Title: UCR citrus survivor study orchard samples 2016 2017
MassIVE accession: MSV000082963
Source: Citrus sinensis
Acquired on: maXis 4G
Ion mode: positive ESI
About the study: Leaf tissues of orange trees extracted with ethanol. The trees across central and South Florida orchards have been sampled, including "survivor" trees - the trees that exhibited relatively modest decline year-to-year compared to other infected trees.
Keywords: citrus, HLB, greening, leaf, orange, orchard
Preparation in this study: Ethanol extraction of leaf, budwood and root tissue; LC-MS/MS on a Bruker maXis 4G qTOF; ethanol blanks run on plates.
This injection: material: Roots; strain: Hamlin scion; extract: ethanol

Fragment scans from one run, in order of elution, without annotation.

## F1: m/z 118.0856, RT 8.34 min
118.0852 | 1.000
117.9517 | 0.101

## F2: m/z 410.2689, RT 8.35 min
410.2688 | 1.000
385.1625 | 0.031
384.6575 | 0.036
373.1561 | 0.042
367.1640 | 0.020
364.1447 | 0.028
343.2149 | 0.024
342.2042 | 0.049
248.1260 | 0.072
220.1697 | 0.021
181.0685 | 0.041
180.0633 | 0.498
164.0708 | 0.111
162.0616 | 0.025
121.0280 | 0.176
119.0875 | 0.027
109.1009 | 0.021
86.0236 | 0.029

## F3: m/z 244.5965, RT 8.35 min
242.0967 | 0.330
233.0908 | 0.188
231.0739 | 0.083
222.0839 | 0.327
221.0688 | 0.078
219.0756 | 0.260
213.0711 | 0.121
210.0735 | 1.000
201.0582 | 0.132
195.0522 | 0.083
191.0453 | 0.381
190.0599 | 0.085
189.0536 | 0.235
186.0715 | 0.092
182.0408 | 0.690
178.9423 | 0.076
173.0340 | 0.220
159.0826 | 0.083
159.0351 | 0.094
153.0341 | 0.074
148.0472 | 0.083
131.0482 | 0.184

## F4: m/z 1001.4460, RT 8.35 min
710.8713 | 0.045
677.2928 | 0.041
676.2911 | 0.123
675.2928 | 0.409
671.4065 | 0.051
626.2038 | 0.041
593.1962 | 0.051
560.8887 | 0.041
497.2810 | 0.041
429.1320 | 0.041
390.1701 | 0.082
368.1445 | 0.053
367.1540 | 0.256
351.1407 | 0.041
350.1403 | 0.333
349.1385 | 1.000
346.0710 | 0.045
345.2337 | 0.190
271.0969 | 0.053
226.9519 | 0.048
180.0668 | 0.041
176.1185 | 0.044

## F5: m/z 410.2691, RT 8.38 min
410.2695 | 1.000
408.2249 | 0.055
398.8441 | 0.043
388.8910 | 0.056
379.0073 | 0.041
371.8767 | 0.040
370.8789 | 0.100
362.8623 | 0.044
352.8715 | 0.050
349.1379 | 0.051
295.0851 | 0.048
287.0714 | 0.045
229.0840 | 0.068
215.0782 | 0.041
181.0687 | 0.113
180.0656 | 0.402
161.1284 | 0.048
125.0878 | 0.043
121.1012 | 0.046
121.0278 | 0.063
107.0492 | 0.041
83.0826 | 0.038

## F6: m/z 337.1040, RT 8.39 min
337.1088 | 1.000
315.1582 | 0.127
315.0963 | 0.091
310.1586 | 0.112
308.8890 | 0.091
306.1099 | 0.101
300.1328 | 0.087
287.1222 | 0.120
282.1557 | 0.098
273.1575 | 0.094
273.1370 | 0.083
264.1644 | 0.145
261.0214 | 0.087
254.9044 | 0.083
229.0837 | 0.134
219.0722 | 0.094
200.0479 | 0.105
199.1654 | 0.087
169.8164 | 0.210
162.0470 | 0.120
147.1132 | 0.098
90.9738 | 0.101

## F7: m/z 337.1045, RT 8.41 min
337.1054 | 1.000
325.1737 | 0.113
312.9211 | 0.222
312.0382 | 0.092
311.1385 | 0.092
305.8748 | 0.081
296.8840 | 0.130
289.1704 | 0.102
287.1601 | 0.113
255.1017 | 0.162
249.1093 | 0.127
242.9381 | 0.158
239.0844 | 0.137
230.9435 | 0.116
214.9602 | 0.095
213.0800 | 0.120
177.0399 | 0.144
167.0592 | 0.085
159.0986 | 0.085
145.1006 | 0.176
137.0242 | 0.077
133.1068 | 0.120

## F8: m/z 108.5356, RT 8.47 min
106.8662 | 0.106
98.1230 | 0.173
98.0126 | 0.529
96.0086 | 0.702
90.9031 | 0.240
87.0042 | 1.000

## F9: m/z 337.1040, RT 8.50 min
337.1013 | 1.000
335.2093 | 0.148
315.7207 | 0.105
315.2135 | 0.080
315.1052 | 0.148
312.9518 | 0.074
310.8809 | 0.122
301.0554 | 0.091
298.0833 | 0.094
294.1658 | 0.105
294.1328 | 0.085
274.8908 | 0.102
272.9378 | 0.082
264.1487 | 0.099
259.0933 | 0.136
234.8791 | 0.080
229.0879 | 0.077
205.0918 | 0.088
151.1143 | 0.085
147.1198 | 0.102
105.0324 | 0.091
96.0884 | 0.082

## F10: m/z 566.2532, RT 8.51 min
314.1482 | 0.050
313.1430 | 0.266
255.1204 | 0.161
254.1162 | 1.000
105.0324 | 0.211

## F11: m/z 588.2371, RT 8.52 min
588.2358 | 0.789
566.6746 | 0.044
519.1595 | 0.065
458.6689 | 0.125
336.1265 | 0.171
335.1233 | 1.000
314.1503 | 0.044
313.1437 | 0.056
312.1271 | 0.056
277.1010 | 0.065
276.0998 | 0.087
254.1197 | 0.060
105.0320 | 0.071

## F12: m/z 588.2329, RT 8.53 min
588.2308 | 0.606
585.2347 | 0.056
583.5033 | 0.067
519.1697 | 0.084
459.6888 | 0.070
458.6856 | 0.056
416.1171 | 0.048
394.9668 | 0.048
385.0981 | 0.048
377.2387 | 0.050
336.1323 | 0.135
336.0991 | 0.054
335.1255 | 1.000
324.1041 | 0.062
314.1612 | 0.056
313.1455 | 0.065
297.0618 | 0.051
278.1101 | 0.062
277.1116 | 0.138
254.1153 | 0.051
227.0662 | 0.059
161.0441 | 0.058

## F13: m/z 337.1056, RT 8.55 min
335.1585 | 1.000
329.1484 | 0.123
326.1474 | 0.103
319.2780 | 0.097
315.1961 | 0.080
313.2081 | 0.080
312.8965 | 0.097
303.0806 | 0.093
258.0329 | 0.077
250.0720 | 0.090
238.1306 | 0.123
212.1109 | 0.097
208.0075 | 0.083
201.1516 | 0.093
195.0554 | 0.083
184.0898 | 0.097
182.1097 | 0.077
182.0679 | 0.073
177.1227 | 0.120
161.1008 | 0.137
139.1509 | 0.090
103.0719 | 0.083

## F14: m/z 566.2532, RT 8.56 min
563.3869 | 0.088
561.8088 | 0.080
502.1798 | 0.080
494.1503 | 0.078
450.3354 | 0.075
430.0808 | 0.129
369.0984 | 0.075
354.1494 | 0.136
337.1079 | 0.221
335.1626 | 0.294
326.1485 | 0.105
313.1446 | 0.146
268.0606 | 0.078
257.0911 | 0.139
255.1219 | 0.161
254.1156 | 1.000
250.1514 | 0.126
214.0624 | 0.083
200.0795 | 0.083
187.0449 | 0.126
180.1451 | 0.080
90.9770 | 0.080

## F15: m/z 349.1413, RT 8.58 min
349.1445 | 1.000
331.1488 | 0.094
329.8856 | 0.106
327.8994 | 0.106
307.0197 | 0.091
302.8819 | 0.098
297.6841 | 0.087
293.1335 | 0.087
291.2400 | 0.117
284.2401 | 0.087
283.0790 | 0.106
281.2928 | 0.125
272.1600 | 0.098
259.1191 | 0.125
258.1373 | 0.087
241.0471 | 0.102
230.1044 | 0.109
229.0833 | 0.193
202.0522 | 0.113
161.0123 | 0.091
151.0879 | 0.121
81.0694 | 0.087

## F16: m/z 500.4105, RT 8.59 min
500.4099 | 1.000
498.3582 | 0.050
488.0969 | 0.045
483.9903 | 0.083
481.3529 | 0.047
460.1848 | 0.051
429.2030 | 0.042
422.1033 | 0.051
352.7151 | 0.045
325.2849 | 0.053
272.1148 | 0.041
259.0934 | 0.058
241.1938 | 0.057
203.0751 | 0.047
201.0570 | 0.055
187.1480 | 0.076
174.1402 | 0.068
149.1259 | 0.067
130.0647 | 0.043
121.1011 | 0.054
109.1028 | 0.068
97.1025 | 0.043

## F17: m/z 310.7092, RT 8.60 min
309.1313 | 0.317
308.8978 | 0.120
308.2076 | 0.129
299.2093 | 0.287
297.1949 | 0.287
296.6978 | 1.000
294.6938 | 0.096
288.1537 | 0.111
288.0856 | 0.165
287.6942 | 0.258
285.1897 | 0.129
279.1780 | 0.105
269.0732 | 0.111
263.9983 | 0.096
257.0575 | 0.102
251.0652 | 0.362
217.0840 | 0.150
198.0878 | 0.114
191.0565 | 0.147
173.0475 | 0.096
163.1528 | 0.111
97.9971 | 0.096

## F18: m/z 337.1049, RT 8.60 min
337.1087 | 1.000
335.2608 | 0.057
320.0003 | 0.105
315.0726 | 0.105
314.1361 | 0.074
312.2014 | 0.088
311.9292 | 0.078
310.9698 | 0.095
308.9059 | 0.139
296.1433 | 0.057
295.7052 | 0.101
295.0502 | 0.101
271.0716 | 0.068
258.8263 | 0.068
233.0612 | 0.061
220.0448 | 0.088
185.0117 | 0.051
174.9959 | 0.098
171.0051 | 0.088
163.1442 | 0.088
163.0511 | 0.108
135.1144 | 0.095

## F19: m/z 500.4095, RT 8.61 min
500.4051 | 1.000
497.3510 | 0.325
495.9304 | 0.151
441.4629 | 0.133
441.3787 | 0.144
426.6817 | 0.114
422.2319 | 0.122
360.8888 | 0.184
325.2830 | 0.166
313.1414 | 0.384
310.6799 | 0.114
292.8193 | 0.151
279.0971 | 0.133
269.2232 | 0.221
266.0755 | 0.210
260.0982 | 0.236
243.1008 | 0.225
202.0600 | 0.129
191.1257 | 0.144
189.0529 | 0.229
147.1164 | 0.159
135.1049 | 0.111

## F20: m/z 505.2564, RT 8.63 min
505.2526 | 0.098
485.0820 | 0.042
483.1748 | 0.108
465.2275 | 0.155
465.1523 | 0.063
445.3051 | 0.047
420.7977 | 0.041
420.2021 | 0.051
419.1841 | 0.048
314.1454 | 0.193
314.1113 | 0.053
313.1423 | 1.000
299.1241 | 0.041
271.0904 | 0.048
266.1570 | 0.066
259.0934 | 0.064
257.0832 | 0.083
244.1075 | 0.046
243.0999 | 0.095
229.0852 | 0.053
193.1231 | 0.113
105.0705 | 0.048

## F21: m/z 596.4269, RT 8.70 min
596.4256 | 1.000
592.3103 | 0.050
573.3046 | 0.055
538.3985 | 0.135
537.3944 | 0.105
514.1231 | 0.059
494.3260 | 0.084
493.3274 | 0.151
436.3338 | 0.063
417.3115 | 0.054
349.3240 | 0.067
337.1068 | 0.110
335.2729 | 0.072
327.9265 | 0.054
319.2433 | 0.076
313.1380 | 0.080
257.0784 | 0.052
213.1607 | 0.067
183.1145 | 0.063
175.1071 | 0.055
159.1195 | 0.095
123.0817 | 0.051

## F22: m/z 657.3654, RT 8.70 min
657.3729 | 1.000
630.3731 | 0.110
629.3779 | 0.299
612.3661 | 0.146
611.3611 | 0.411
596.4116 | 0.174
595.3954 | 0.374
573.3226 | 0.127
557.3059 | 0.194
539.3063 | 0.269
527.3018 | 0.116
501.2440 | 0.243
491.2893 | 0.095
473.2634 | 0.097
455.2420 | 0.202
443.2432 | 0.146
337.1062 | 0.118
295.2390 | 0.108
233.0742 | 0.125
171.1134 | 0.092
159.1151 | 0.135
147.1160 | 0.101

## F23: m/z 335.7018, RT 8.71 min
317.1533 | 0.765
315.1717 | 0.451
315.1427 | 0.471
306.9088 | 0.510
293.6788 | 1.000
287.1357 | 0.647
261.0505 | 0.451
256.1162 | 0.510
254.9626 | 0.510
239.1787 | 0.451
214.0520 | 0.412
203.0659 | 0.431
196.0910 | 0.549
195.0981 | 0.431
195.0580 | 0.588
184.0049 | 0.412
173.0921 | 0.431
157.0993 | 0.451
143.1228 | 0.451
137.1356 | 0.510
121.0303 | 0.569
115.9954 | 0.451

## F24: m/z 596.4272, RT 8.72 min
596.4283 | 1.000
538.4025 | 0.152
537.3930 | 0.310
501.2507 | 0.059
493.3577 | 0.064
493.3256 | 0.099
483.1411 | 0.055
456.1744 | 0.068
313.1426 | 0.088
266.1519 | 0.120
229.0869 | 0.070
215.1420 | 0.054
214.0500 | 0.057
208.1213 | 0.053
201.1259 | 0.085
198.1268 | 0.070
196.1163 | 0.117
181.0860 | 0.064
161.1348 | 0.066
155.0755 | 0.053
142.0867 | 0.059
135.0827 | 0.066

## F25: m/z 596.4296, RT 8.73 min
596.4315 | 1.000
573.3143 | 0.142
538.4056 | 0.048
537.3920 | 0.283
501.2489 | 0.065
494.3250 | 0.055
493.3243 | 0.145
338.1089 | 0.063
313.1432 | 0.095
313.0639 | 0.060
285.1664 | 0.047
284.1676 | 0.125
271.1003 | 0.054
238.1598 | 0.061
210.1243 | 0.049
196.1111 | 0.259
185.1311 | 0.066
183.1143 | 0.085
181.0892 | 0.144
175.1493 | 0.086
173.1343 | 0.074
119.0874 | 0.057

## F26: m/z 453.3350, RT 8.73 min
453.3403 | 1.000
436.3515 | 0.170
382.2717 | 0.226
381.2807 | 0.396
363.2631 | 0.496
338.2576 | 0.217
337.2509 | 0.209
319.2468 | 0.322
313.2530 | 0.491
297.2182 | 0.200
290.2117 | 0.156
263.1802 | 0.191
249.1746 | 0.161
211.1492 | 0.191
201.1602 | 0.335
189.1632 | 0.404
187.1505 | 0.222
183.1131 | 0.196
161.1350 | 0.252
147.1148 | 0.204
145.1006 | 0.270
135.1087 | 0.213

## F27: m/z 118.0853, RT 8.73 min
118.0840 | 1.000
96.9933 | 0.090

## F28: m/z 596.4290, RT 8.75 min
596.4263 | 1.000
591.3223 | 0.034
574.2905 | 0.038
573.3229 | 0.094
573.2319 | 0.033
538.4020 | 0.048
537.3921 | 0.161
501.2474 | 0.063
493.3326 | 0.129
493.2207 | 0.035
337.2515 | 0.033
314.1485 | 0.054
313.1397 | 0.116
284.1666 | 0.091
266.1569 | 0.100
238.1595 | 0.060
224.1104 | 0.034
215.1803 | 0.033
198.1357 | 0.029
197.1148 | 0.043
196.1103 | 0.113
181.0857 | 0.141

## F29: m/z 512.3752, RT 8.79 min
512.3751 | 1.000
509.3163 | 0.036
491.8206 | 0.032
453.3309 | 0.065
435.3218 | 0.079
434.1570 | 0.029
397.2734 | 0.059
381.2731 | 0.057
372.0258 | 0.037
367.3726 | 0.029
337.2577 | 0.039
337.1669 | 0.054
335.1230 | 0.180
331.0560 | 0.031
314.1463 | 0.039
313.2471 | 0.036
311.2190 | 0.071
263.0325 | 0.037
228.1003 | 0.039
147.1210 | 0.035
122.1082 | 0.028
100.0718 | 0.062

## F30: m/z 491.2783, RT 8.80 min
491.2760 | 0.062
314.1486 | 0.210
313.1428 | 1.000
271.0974 | 0.086
257.0800 | 0.175
215.0700 | 0.054
215.0321 | 0.044
161.1310 | 0.059

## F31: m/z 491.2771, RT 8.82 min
491.2793 | 0.048
444.2375 | 0.043
397.1985 | 0.050
315.1458 | 0.048
314.1454 | 0.156
313.1426 | 1.000
271.0947 | 0.143
257.0791 | 0.144
252.1728 | 0.110
161.1302 | 0.056

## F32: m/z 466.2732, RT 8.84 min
466.2718 | 0.812
454.2529 | 0.101
420.1804 | 0.072
419.1825 | 0.276
410.2676 | 0.082
404.1909 | 0.074
342.1539 | 0.091
339.2904 | 0.082
333.1729 | 0.079
297.0922 | 0.081
283.1792 | 0.158
260.1454 | 0.118
251.1611 | 0.165
250.1576 | 1.000
241.1212 | 0.086
236.1157 | 0.062
235.1345 | 0.222
234.1301 | 0.096
221.1313 | 0.094
195.1024 | 0.123
182.0981 | 0.074
167.0773 | 0.077

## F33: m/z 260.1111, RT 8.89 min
244.0726 | 0.373
243.0646 | 0.197
237.0988 | 0.279
231.1069 | 0.197
230.0482 | 0.250
229.0912 | 0.246
229.0481 | 1.000
228.0918 | 0.242
227.0651 | 0.984
226.0600 | 0.279
218.0555 | 0.291
217.0447 | 0.352
216.0838 | 0.209
213.0605 | 0.246
206.0490 | 0.176
206.0209 | 0.176
205.0484 | 0.443
203.0686 | 0.348
201.0517 | 0.385
177.0621 | 0.164
171.0801 | 0.180
141.0710 | 0.164

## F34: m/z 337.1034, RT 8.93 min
337.1025 | 1.000
335.1482 | 0.109
332.9077 | 0.076
315.1215 | 0.128
313.1301 | 0.082
308.9016 | 0.069
307.1013 | 0.072
304.7081 | 0.092
303.0552 | 0.089
297.1171 | 0.086
290.8986 | 0.062
285.1855 | 0.066
270.1090 | 0.076
268.9610 | 0.076
231.0590 | 0.099
230.0714 | 0.082
218.8618 | 0.066
210.8499 | 0.066
205.1964 | 0.069
195.1122 | 0.086
190.0364 | 0.086
174.0623 | 0.095

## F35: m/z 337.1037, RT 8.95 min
337.1065 | 1.000
335.1945 | 0.119
334.6694 | 0.103
324.1166 | 0.111
309.8978 | 0.107
306.0925 | 0.091
296.3349 | 0.083
265.0585 | 0.087
263.0338 | 0.083
239.0947 | 0.127
229.0769 | 0.087
225.0663 | 0.079
222.0577 | 0.099
215.0998 | 0.111
209.0875 | 0.067
188.9994 | 0.250
164.0776 | 0.071
163.1468 | 0.071
142.1183 | 0.071
140.1293 | 0.135
116.9691 | 0.103
115.0795 | 0.123

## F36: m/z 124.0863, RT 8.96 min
124.0844 | 1.000
115.9502 | 0.047
113.9603 | 0.074
110.0377 | 0.084
109.0758 | 0.084
102.9695 | 0.060
97.0301 | 0.084
88.0212 | 0.097
84.9596 | 0.131

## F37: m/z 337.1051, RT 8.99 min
337.1042 | 1.000
328.8395 | 0.070
324.6559 | 0.112
315.1388 | 0.103
313.0742 | 0.074
308.8856 | 0.087
290.7441 | 0.112
286.1768 | 0.067
261.0692 | 0.103
253.8629 | 0.135
207.1044 | 0.080
195.0559 | 0.067
182.0997 | 0.087
177.0026 | 0.083
161.0954 | 0.077
157.0163 | 0.090
147.1163 | 0.064
139.0204 | 0.096
128.0621 | 0.067
124.9863 | 0.087
121.0622 | 0.093
87.9911 | 0.074

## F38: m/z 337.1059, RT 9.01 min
337.1029 | 1.000
335.2925 | 0.079
335.1601 | 0.096
333.1569 | 0.108
319.0367 | 0.133
318.8201 | 0.083
318.1116 | 0.092
311.9514 | 0.088
308.0758 | 0.075
305.2151 | 0.075
304.0564 | 0.075
295.1381 | 0.088
276.0376 | 0.083
273.1238 | 0.092
252.8643 | 0.071
248.7715 | 0.092
223.0641 | 0.125
219.0766 | 0.071
202.0596 | 0.100
168.9971 | 0.112
163.0134 | 0.108
140.0665 | 0.104

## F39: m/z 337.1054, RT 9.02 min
337.1065 | 1.000
335.0418 | 0.097
326.2049 | 0.094
315.7145 | 0.115
315.1023 | 0.094
301.0242 | 0.153
295.1566 | 0.153
288.0286 | 0.090
285.8237 | 0.069
284.9161 | 0.073
278.9145 | 0.076
253.1978 | 0.111
212.0809 | 0.118
196.1342 | 0.101
191.9565 | 0.097
183.0854 | 0.080
173.1273 | 0.083
154.0518 | 0.097
117.0008 | 0.069
112.9910 | 0.094
103.0248 | 0.094
99.9840 | 0.104

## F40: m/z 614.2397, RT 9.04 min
614.2368 | 1.000
612.2321 | 0.052
596.2977 | 0.042
545.1693 | 0.063
539.5353 | 0.052
539.1293 | 0.046
515.7955 | 0.042
497.8278 | 0.050
428.8490 | 0.067
419.1882 | 0.050
376.0642 | 0.045
369.1533 | 0.044
368.1517 | 0.068
321.0984 | 0.059
313.1320 | 0.061
308.2048 | 0.042
303.1004 | 0.056
302.1041 | 0.133
288.1000 | 0.060
287.0886 | 0.054
269.0798 | 0.046
203.0751 | 0.041

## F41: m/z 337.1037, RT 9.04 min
337.1059 | 1.000
335.2567 | 0.174
325.8831 | 0.100
322.0491 | 0.093
318.1359 | 0.178
317.3755 | 0.089
315.0979 | 0.100
310.9085 | 0.111
298.9583 | 0.104
283.0601 | 0.081
276.8823 | 0.081
272.8768 | 0.122
258.2098 | 0.100
243.0221 | 0.126
229.0768 | 0.144
225.1328 | 0.100
212.0510 | 0.070
152.0682 | 0.078
134.9910 | 0.070
121.1034 | 0.100
119.0866 | 0.074
110.0326 | 0.096

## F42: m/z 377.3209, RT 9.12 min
377.3231 | 1.000
365.6564 | 0.098
358.2228 | 0.085
344.0291 | 0.085
336.2011 | 0.105
336.1487 | 0.082
331.2362 | 0.125
319.6670 | 0.082
313.1365 | 0.187
277.1072 | 0.085
263.0798 | 0.082
252.9037 | 0.141
251.1884 | 0.089
246.0655 | 0.089
229.0807 | 0.085
210.1488 | 0.092
159.1168 | 0.338
158.1076 | 0.115
157.0972 | 0.295
107.0875 | 0.082
95.0851 | 0.085
81.0716 | 0.108

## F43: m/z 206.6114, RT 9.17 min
204.1059 | 1.000
203.0632 | 0.097
195.1036 | 0.356
190.1083 | 0.114
189.1300 | 0.090
183.0767 | 0.063
179.0340 | 0.061
179.0056 | 0.080
168.1015 | 0.080
165.9964 | 0.061
163.0368 | 0.123
159.0692 | 0.065
150.0603 | 0.133
149.1345 | 0.133
149.0945 | 0.085
140.0851 | 0.206
126.9853 | 0.063
116.0011 | 0.070
113.0935 | 0.065
110.9739 | 0.109
105.0588 | 0.080
95.0871 | 0.070

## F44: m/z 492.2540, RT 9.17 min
315.1529 | 0.040
314.1526 | 0.061
313.1452 | 0.080
271.0951 | 0.050
255.0726 | 0.043
252.1667 | 0.072
251.1610 | 0.290
250.1579 | 1.000
248.1389 | 0.052
245.0797 | 0.086
235.1354 | 0.198
234.1282 | 0.146
220.1093 | 0.169
203.0332 | 0.047
196.1128 | 0.041
180.0836 | 0.051

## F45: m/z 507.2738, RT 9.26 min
507.2743 | 1.000
451.1969 | 0.062
327.1185 | 0.085
314.1457 | 0.077
313.1451 | 0.209
311.1317 | 0.060
271.0929 | 0.096
271.0616 | 0.089
269.0692 | 0.064
259.1792 | 0.060
255.0668 | 0.130
251.0690 | 0.081
229.0543 | 0.150
227.0360 | 0.113
220.0262 | 0.072
217.0459 | 0.110
216.0327 | 0.059
215.0337 | 0.069
203.0314 | 0.071
199.0392 | 0.065
173.0247 | 0.063
121.1005 | 0.069

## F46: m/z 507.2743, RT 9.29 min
507.2712 | 1.000
484.1664 | 0.119
483.1677 | 0.384
429.6733 | 0.103
416.1132 | 0.164
415.1039 | 0.602
397.0949 | 0.187
387.1045 | 0.205
336.1313 | 0.094
314.1532 | 0.137
313.1393 | 0.308
271.0623 | 0.167
253.0492 | 0.116
243.0680 | 0.212
227.0368 | 0.132
219.0258 | 0.094
217.0494 | 0.133
215.0376 | 0.096
203.0309 | 0.117
187.0423 | 0.091
125.0796 | 0.192
121.0984 | 0.126

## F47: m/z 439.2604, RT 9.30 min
388.1243 | 0.052
387.1154 | 0.052
376.1556 | 0.040
375.6537 | 0.052
375.1545 | 0.099
369.0987 | 0.056
350.1281 | 0.594
342.1242 | 0.160
341.8438 | 0.068
341.1217 | 1.000
335.1213 | 0.043
334.1261 | 0.044
332.1191 | 0.363
313.1425 | 0.137
304.0964 | 0.042
297.1111 | 0.046
271.0968 | 0.073
257.0802 | 0.059

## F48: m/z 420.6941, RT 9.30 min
419.1510 | 0.051
387.1183 | 0.041
375.6534 | 0.059
375.1633 | 0.066
366.1499 | 0.083
353.1289 | 0.093
350.1282 | 0.699
350.0925 | 0.068
342.1262 | 0.085
341.1235 | 1.000
341.0546 | 0.053
335.1014 | 0.051
333.1237 | 0.057
332.1150 | 0.480
326.0990 | 0.060
313.1421 | 0.066
265.0839 | 0.044
257.0779 | 0.041

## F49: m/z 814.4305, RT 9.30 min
621.4094 | 0.057
436.2336 | 0.051
435.2332 | 0.217
434.2297 | 1.000
404.1881 | 0.055
403.1856 | 0.141
398.2037 | 0.046
367.1656 | 0.058
366.1651 | 0.230
341.1221 | 0.043
335.1281 | 0.059
334.1181 | 0.046
313.1380 | 0.045
257.0783 | 0.041
242.1151 | 0.076
186.0542 | 0.049

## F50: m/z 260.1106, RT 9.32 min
245.0786 | 0.172
244.0702 | 0.349
238.0938 | 0.176
230.0651 | 0.189
230.0537 | 0.155
229.0474 | 1.000
228.0736 | 0.202
227.0711 | 0.332
224.0809 | 0.328
221.0753 | 0.235
218.0811 | 0.147
217.0834 | 0.265
217.0501 | 0.353
215.0688 | 0.286
213.0521 | 0.277
212.0700 | 0.197
205.0515 | 0.323
203.0620 | 0.487
202.0899 | 0.155
193.0795 | 0.189
175.0406 | 0.185
173.0565 | 0.273

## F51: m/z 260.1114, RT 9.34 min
244.0711 | 0.107
236.9346 | 0.121
231.0406 | 0.125
230.0567 | 0.114
229.0486 | 1.000
228.0761 | 0.211
227.0719 | 0.214
226.0827 | 0.204
224.0809 | 0.193
218.0546 | 0.121
217.0877 | 0.218
217.0466 | 0.414
215.0718 | 0.096
214.0688 | 0.243
212.0680 | 0.457
205.0480 | 0.289
203.1024 | 0.096
203.0710 | 0.236
203.0327 | 0.347
202.0256 | 0.214
201.9897 | 0.136
141.9818 | 0.096

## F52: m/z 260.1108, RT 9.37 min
251.1375 | 0.165
244.0729 | 0.165
235.9428 | 0.194
232.1049 | 0.135
229.0795 | 0.393
229.0484 | 1.000
227.0697 | 0.388
224.0704 | 0.169
219.0603 | 0.262
217.0825 | 0.249
217.0462 | 0.334
216.1816 | 0.165
213.0534 | 0.329
212.0698 | 0.219
205.0472 | 0.228
203.0666 | 0.283
201.0545 | 0.207
189.0541 | 0.207
182.0755 | 0.131
177.0544 | 0.228
141.0680 | 0.135
139.9839 | 0.198

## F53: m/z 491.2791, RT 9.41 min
491.2758 | 0.160
315.1487 | 0.049
314.1456 | 0.260
313.1426 | 1.000
311.1248 | 0.049
287.1258 | 0.064
272.1021 | 0.061
271.0975 | 0.107
259.0933 | 0.102
257.0810 | 0.271
252.1689 | 0.092
251.1610 | 0.062
250.1629 | 0.303
245.0815 | 0.075
243.0645 | 0.060
234.1191 | 0.051
229.0849 | 0.053
220.1109 | 0.104
215.0685 | 0.051
201.0544 | 0.070
175.0362 | 0.061
161.1320 | 0.092

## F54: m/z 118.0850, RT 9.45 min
118.0853 | 1.000
104.9552 | 0.032
98.9920 | 0.057
95.0156 | 0.075
78.9858 | 0.102
76.9330 | 0.057
76.0317 | 0.070

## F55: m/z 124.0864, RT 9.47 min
124.0849 | 1.000
84.9590 | 0.069

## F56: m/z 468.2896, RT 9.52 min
468.2847 | 0.345
433.0999 | 0.055
421.2358 | 0.068
417.0988 | 0.060
413.2189 | 0.119
412.2224 | 0.326
401.2645 | 0.059
371.0080 | 0.057
334.8980 | 0.057
328.1912 | 0.053
297.1084 | 0.085
253.1816 | 0.283
252.1761 | 1.000
234.9737 | 0.057
230.9336 | 0.066
215.0642 | 0.060
199.1094 | 0.053
196.1122 | 0.189
184.1062 | 0.069
181.0367 | 0.078
171.0159 | 0.059
144.0764 | 0.062

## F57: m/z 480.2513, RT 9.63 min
480.2469 | 0.308
439.9296 | 0.117
425.1909 | 0.211
424.1930 | 0.451
386.1986 | 0.120
336.2646 | 0.147
309.0538 | 0.147
302.0833 | 0.110
295.1307 | 0.110
295.0566 | 0.130
253.2084 | 0.137
253.1746 | 0.117
253.0854 | 0.110
252.1750 | 1.000
251.0746 | 0.184
241.0927 | 0.177
219.0993 | 0.174
197.1189 | 0.124
196.1114 | 0.408
184.1108 | 0.114
182.0951 | 0.147
181.0832 | 0.294

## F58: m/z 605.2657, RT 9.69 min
605.2626 | 0.913
588.2565 | 0.120
587.2498 | 0.306
381.2048 | 0.049
353.2088 | 0.051
349.1354 | 0.042
340.1155 | 0.152
339.1035 | 0.190
338.1027 | 1.000
338.0352 | 0.045
324.0742 | 0.051
311.1079 | 0.085
310.1082 | 0.226
310.0765 | 0.100
268.0609 | 0.057
267.0481 | 0.041
234.1343 | 0.067
196.1123 | 0.044

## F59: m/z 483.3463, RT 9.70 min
483.3427 | 1.000
481.3680 | 0.315
481.2677 | 0.095
451.3254 | 0.077
446.8446 | 0.060
386.9467 | 0.064
380.2481 | 0.056
362.6832 | 0.064
360.8701 | 0.058
332.1167 | 0.062
271.1752 | 0.060
250.1499 | 0.058
243.1735 | 0.075
233.1484 | 0.062
217.1534 | 0.083
213.0606 | 0.058
197.1296 | 0.062
175.1104 | 0.077
165.1620 | 0.083
147.1149 | 0.093
147.0705 | 0.060
121.0983 | 0.054

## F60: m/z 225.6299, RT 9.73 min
223.1181 | 0.115
221.1266 | 0.134
217.1230 | 0.126
214.1224 | 1.000
205.1145 | 0.778
205.0744 | 0.100
196.1292 | 0.146
196.1135 | 0.119
191.1171 | 0.100
191.0982 | 0.203
187.1070 | 0.134
185.0664 | 0.180
169.0170 | 0.123
163.9383 | 0.107
160.1297 | 0.103
159.9433 | 0.096
145.0891 | 0.107
142.0643 | 0.107
137.0233 | 0.100
128.9858 | 0.111
109.1017 | 0.238
81.0662 | 0.096

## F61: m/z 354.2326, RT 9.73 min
354.2343 | 1.000
352.2875 | 0.043
335.2568 | 0.067
325.1604 | 0.047
320.8893 | 0.050
317.0830 | 0.047
315.2153 | 0.047
288.9272 | 0.044
256.1423 | 0.044
253.1862 | 0.041
228.0968 | 0.046
214.1215 | 0.070
205.1180 | 0.100
204.0466 | 0.043
196.1122 | 0.098
196.0764 | 0.044
187.8294 | 0.074
182.1259 | 0.046
174.1168 | 0.090
165.0037 | 0.048
95.0856 | 0.067
83.0854 | 0.098

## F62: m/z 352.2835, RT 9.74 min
350.1501 | 0.635
335.2826 | 0.378
335.2585 | 0.365
317.2532 | 1.000
310.1427 | 0.419
282.0187 | 0.365
275.9535 | 0.378
274.2776 | 0.392
257.0747 | 0.419
255.1254 | 0.365
227.0668 | 0.378
226.1335 | 0.365
205.1206 | 0.757
196.1085 | 0.811
192.0858 | 0.365
139.1516 | 0.365
119.0865 | 0.473
117.0746 | 0.446
105.0380 | 0.378
95.0741 | 0.365
88.0742 | 0.338
83.0782 | 0.419

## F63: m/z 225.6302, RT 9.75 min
221.1531 | 0.105
221.1235 | 0.108
214.1206 | 1.000
212.2586 | 0.074
205.2424 | 0.101
205.1215 | 0.503
196.1101 | 0.304
196.0877 | 0.098
187.1065 | 0.203
187.0678 | 0.081
186.9559 | 0.095
184.9669 | 0.074
182.9263 | 0.095
163.1092 | 0.091
162.0170 | 0.108
155.1082 | 0.125
141.0954 | 0.105
121.1015 | 0.074
110.9748 | 0.159
95.0846 | 0.159
90.9763 | 0.084
81.0307 | 0.071
